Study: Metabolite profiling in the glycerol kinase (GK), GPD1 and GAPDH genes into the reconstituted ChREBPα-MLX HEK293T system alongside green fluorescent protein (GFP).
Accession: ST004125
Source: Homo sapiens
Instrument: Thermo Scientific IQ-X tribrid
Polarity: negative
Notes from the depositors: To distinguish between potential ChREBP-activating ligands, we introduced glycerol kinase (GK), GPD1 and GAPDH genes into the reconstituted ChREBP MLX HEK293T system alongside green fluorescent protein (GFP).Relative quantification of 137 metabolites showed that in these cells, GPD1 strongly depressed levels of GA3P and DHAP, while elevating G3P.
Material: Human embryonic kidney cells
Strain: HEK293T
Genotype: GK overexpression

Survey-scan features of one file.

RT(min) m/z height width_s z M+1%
1.49 96.960 2.0e5 4 - -
1.49 299.186 1.9e5 4 - -
1.49 255.233 1.9e5 4 1 19
1.49 255.160 1.8e5 4 - -
1.49 160.949 1.7e5 4 - -
1.49 199.134 1.7e5 6 - -
1.49 283.155 1.7e5 4 - -
1.49 122.967 1.7e5 4 - -
1.49 285.134 1.6e5 6 - -
1.49 498.289 1.6e5 4 - -
1.49 229.181 1.5e5 4 - -
1.49 313.165 1.5e5 4 - -
1.49 249.113 1.4e5 4 - -
1.49 269.103 1.4e5 19 - -
1.49 182.931 1.4e5 4 - -
1.49 281.139 1.4e5 4 - -
1.49 299.150 1.3e5 22 - -
1.49 269.176 1.3e5 4 - -
1.49 285.207 1.3e5 4 - -
1.49 297.134 1.3e5 6 - -
1.49 283.119 1.2e5 19 - -
1.49 297.170 1.2e5 4 - -
1.49 165.055 1.2e5 4 - -
1.49 267.124 1.2e5 6 - -
1.49 269.139 1.2e5 10 - -
1.49 191.071 1.1e5 4 - -
1.49 183.139 1.1e5 6 - -
1.49 241.071 1.1e5 4 - -
1.49 72.970 1.1e5 4 - -
1.49 283.264 1.1e5 4 - -
1.49 313.129 1.0e5 12 - -
1.49 259.936 1.0e5 4 - -
1.49 75.009 9.8e4 4 - -
1.49 165.019 9.6e4 4 - -
1.49 271.155 9.5e4 13 - -
1.49 223.097 9.0e4 4 - -
1.49 197.154 8.9e4 4 - -
1.49 287.150 8.8e4 24 - -
1.49 309.170 8.7e4 4 - -
1.49 118.051 8.6e4 24 - -
